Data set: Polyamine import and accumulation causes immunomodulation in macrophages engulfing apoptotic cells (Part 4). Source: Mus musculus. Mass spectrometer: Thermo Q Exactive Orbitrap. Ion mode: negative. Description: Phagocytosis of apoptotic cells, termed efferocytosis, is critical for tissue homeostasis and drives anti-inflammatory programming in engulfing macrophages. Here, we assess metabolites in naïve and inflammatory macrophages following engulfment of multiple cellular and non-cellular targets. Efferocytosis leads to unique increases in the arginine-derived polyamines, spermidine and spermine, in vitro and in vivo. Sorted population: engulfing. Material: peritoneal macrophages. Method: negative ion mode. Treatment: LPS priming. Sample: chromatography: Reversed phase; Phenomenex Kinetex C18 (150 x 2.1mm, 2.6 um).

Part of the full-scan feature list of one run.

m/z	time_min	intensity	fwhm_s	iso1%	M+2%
214.832	3.77	8.2e5	1	-	-
212.834	3.77	7.4e5	1	-	-
223.798	3.77	6.6e5	1	-	-
119.033	3.77	5.4e5	10	4	-
147.945	3.77	4.5e5	2	-	-
221.800	3.77	4.0e5	1	-	-
203.868	3.77	4.0e5	2	-	-
225.795	3.77	3.5e5	1	-	-
205.866	3.77	3.4e5	2	-	-
149.943	3.77	1.8e5	3	-	-
116.927	3.78	6.9e6	3	-	-
160.867	3.78	1.3e6	1	-	-
158.870	3.78	1.2e6	1	-	-
169.833	3.78	1.1e6	2	-	-
167.836	3.78	8.6e5	2	-	-
118.923	3.78	7.9e5	1	-	-
200.892	3.78	7.0e5	1	-	-
171.830	3.78	5.1e5	2	-	-
158.911	3.78	4.1e5	3	-	-
160.910	3.78	4.1e5	2	-	-
89.023	3.78	3.7e5	5	-	-
162.865	3.78	3.6e5	1	-	-
174.953	3.78	2.0e5	2	-	-
114.935	3.79	6.5e6	3	2	45
122.968	3.79	1.7e6	2	-	-
96.959	3.79	1.2e6	2	-	-
276.874	3.79	7.3e5	2	-	-
176.948	3.79	2.8e5	4	-	-
278.870	3.79	2.2e5	1	-	-
155.000	3.79	9.8e5	30	2	12
98.970	3.79	3.7e5	6	-	-
238.911	3.79	3.1e5	2	-	-
236.915	3.79	2.1e5	3	-	-
178.944	3.79	2.0e5	5	-	-
122.035	3.81	3.6e5	4	-	-
162.892	3.81	3.5e5	6	-	-
160.891	3.81	2.3e5	8	-	-
159.893	3.81	2.3e5	7	-	-
156.894	3.81	2.0e5	7	-	-
96.968	3.81	1.8e6	2	-	-
83.024	3.83	4.1e6	3	-	-
78.958	3.84	2.6e5	14	-	-
99.005	3.85	2.2e5	10	-	-
221.121	3.85	1.7e5	22	-	-
239.077	3.86	2.4e5	14	-	-
134.893	3.87	4.6e6	3	-	-
91.029	3.87	1.9e6	8	-	-
92.024	3.88	2.0e6	5	-	-
65.013	3.88	1.4e6	19	6	-
132.899	3.89	2.6e5	16	-	-
106.040	3.90	7.0e6	3	-	-
134.893	3.90	5.1e6	2	-	-
136.890	3.90	1.7e6	7	-	-
123.055	3.90	6.3e5	29	-	-
135.893	3.90	5.6e5	15	6	31
105.044	3.90	4.9e5	27	9	-
131.035	3.90	2.3e5	17	8	-
83.024	3.91	4.9e6	4	-	-
109.039	3.91	2.4e6	11	-	-
91.029	3.91	2.3e6	3	-	-
92.024	3.91	2.1e6	12	4	-
94.979	3.91	1.9e6	16	-	-
82.028	3.91	1.5e6	8	-	-
107.035	3.91	8.0e5	16	4	-
176.935	3.91	3.2e5	14	-	-
124.050	3.91	9.6e5	30	-	-
121.051	3.91	3.9e5	5	5	-
112.014	3.92	1.8e5	2	-	-
134.893	3.92	4.7e6	2	-	-
83.024	3.93	4.5e6	2	-	-
116.933	3.95	3.6e5	3	-	-
83.024	3.96	4.3e6	1	-	-
82.028	3.96	1.5e6	6	-	-
106.039	3.99	5.8e6	1	-	-
83.023	3.99	4.8e6	4	-	-
109.039	3.99	2.4e6	5	-	-
194.905	3.99	1.4e6	21	-	-
116.933	3.99	3.1e5	4	-	-
216.853	3.99	3.0e5	12	-	-
195.905	3.99	2.3e5	19	9	-
115.005	4.00	4.2e5	33	-	-
294.831	4.00	1.6e5	10	30	11
106.040	4.01	5.5e6	7	-	-
83.023	4.01	4.8e6	3	-	-
91.029	4.01	2.2e6	2	-	-
112.984	4.01	1.9e6	23	-	-
72.008	4.01	7.4e5	13	-	-
109.039	4.04	2.3e6	2	-	-
82.028	4.04	1.4e6	9	-	-
86.023	4.05	1.2e6	17	-	-
122.035	4.05	5.6e5	32	-	-
129.054	4.05	4.2e5	11	-	-
101.023	4.05	2.4e5	70	-	-
83.023	4.06	5.1e6	2	-	-
121.039	4.06	2.1e5	27	9	-
83.023	4.07	4.8e6	2	-	-
103.013	4.09	1.7e6	19	-	-
83.023	4.11	5.0e6	6	-	-
92.024	4.11	1.2e6	2	-	-
68.013	4.13	1.0e6	24	-	-
